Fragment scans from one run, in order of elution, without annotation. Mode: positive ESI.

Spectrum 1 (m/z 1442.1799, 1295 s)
720.602 = 71,
721.615 = 100,
722.592 = 53,
734.608 = 11,
735.670 = 12,
736.637 = 8,
903.598 = 5,
904.665 = 9,
905.645 = 5,
1383.185 = 8

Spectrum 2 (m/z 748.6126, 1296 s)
184.064 = 100,
185.077 = 25,
186.052 = 7,
386.283 = 2,
607.673 = 5,
625.620 = 2,
705.488 = 33

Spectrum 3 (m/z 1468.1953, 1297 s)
720.641 = 57,
721.717 = 93,
722.675 = 46,
723.618 = 2,
734.773 = 11,
735.682 = 13,
736.736 = 8,
745.475 = 4,
746.628 = 52,
747.689 = 100,
748.670 = 51,
760.566 = 10,
761.757 = 18,
762.758 = 6,
845.642 = 3,
903.493 = 3,
904.566 = 7,
905.561 = 8,
929.752 = 3,
930.824 = 7,
931.754 = 7,
1408.494 = 3,
1409.357 = 9

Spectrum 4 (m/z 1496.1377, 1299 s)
125.000 = 4,
137.063 = 2,
156.934 = 2,
184.073 = 100,
185.077 = 21,
186.077 = 10,
198.089 = 2,
259.268 = 2,
295.247 = 2,
450.150 = 2,
461.395 = 2,
532.291 = 3,
698.191 = 3,
727.331 = 2,
771.019 = 2,
921.984 = 3,
982.212 = 3,
986.566 = 2

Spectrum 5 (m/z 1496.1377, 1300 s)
538.563 = 3,
708.528 = 4,
720.605 = 20,
721.547 = 30,
722.721 = 21,
724.418 = 3,
735.707 = 2,
746.756 = 22,
747.694 = 65,
748.691 = 100,
749.691 = 55,
750.726 = 22,
760.729 = 6,
761.735 = 10,
762.726 = 18,
763.756 = 15,
764.750 = 5,
768.522 = 12,
773.862 = 3,
774.618 = 10,
775.661 = 23,
776.777 = 15,
788.808 = 6,
789.745 = 5,
790.565 = 2,
834.755 = 3,
871.723 = 2,
930.635 = 8,
931.608 = 7,
932.877 = 12,
933.719 = 10,
957.081 = 9,
1136.315 = 21,
1228.077 = 3,
1436.420 = 2,
1437.366 = 8

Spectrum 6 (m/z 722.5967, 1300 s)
184.074 = 100,
185.077 = 27,
186.078 = 11

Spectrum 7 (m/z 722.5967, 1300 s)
184.039 = 100,
185.048 = 37,
186.044 = 13

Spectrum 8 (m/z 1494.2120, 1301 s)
720.678 = 4,
745.681 = 2,
746.680 = 59,
747.667 = 100,
748.649 = 51,
760.609 = 11,
761.631 = 15,
762.635 = 9,
929.783 = 3,
930.701 = 8,
931.749 = 5,
1435.340 = 4

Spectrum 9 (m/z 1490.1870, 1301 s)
683.586 = 2,
684.598 = 2,
710.690 = 3,
711.642 = 2,
720.588 = 58,
734.616 = 9,
742.573 = 7,
743.785 = 12,
744.627 = 55,
746.586 = 100,
758.706 = 9,
760.708 = 9,
768.700 = 5,
769.710 = 15,
770.622 = 43,
784.605 = 8,
903.832 = 3,
926.949 = 2,
927.860 = 4,
929.735 = 4,
953.744 = 7,
1130.353 = 3,
1431.169 = 6

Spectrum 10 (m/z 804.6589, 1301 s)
95.085 = 5,
120.966 = 16,
146.982 = 12,
164.009 = 21,
184.073 = 100,
185.077 = 30,
186.077 = 22,
187.081 = 11,
213.033 = 6,
226.170 = 5,
243.834 = 5,
262.814 = 6,
303.932 = 6,
320.330 = 6,
326.103 = 6,
385.275 = 10,
386.277 = 24,
387.282 = 14,
415.885 = 5,
419.314 = 7,
464.349 = 7,
466.296 = 7,
482.452 = 5,
482.578 = 6,
568.415 = 6,
605.553 = 21,
619.567 = 10,
635.800 = 7,
663.535 = 35,
678.955 = 6,
691.835 = 6,
726.591 = 10,
761.510 = 10,
802.170 = 6

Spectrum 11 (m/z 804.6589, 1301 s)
184.128 = 3,
385.296 = 2,
386.234 = 9,
387.222 = 4,
390.328 = 3,
418.304 = 15,
419.365 = 30,
420.389 = 9,
464.418 = 2,
465.249 = 5,
492.689 = 3,
522.296 = 2,
605.597 = 100,
619.709 = 16,
635.565 = 2,
663.654 = 19,
745.525 = 18,
746.677 = 19,
761.675 = 24,
769.890 = 2,
786.466 = 3

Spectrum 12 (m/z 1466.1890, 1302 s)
720.581 = 100,
734.611 = 12,
746.045 = 11,
746.664 = 88,
760.634 = 14,
903.568 = 7,
929.102 = 2,
929.793 = 6,
1406.638 = 2,
1407.287 = 3

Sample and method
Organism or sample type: Homo sapiens
MS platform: LTQ Orbitrap Velos
This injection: strain: HEK293T; treatment: viral protein orf9b plasmid; time: 48 h; material: cells
Study: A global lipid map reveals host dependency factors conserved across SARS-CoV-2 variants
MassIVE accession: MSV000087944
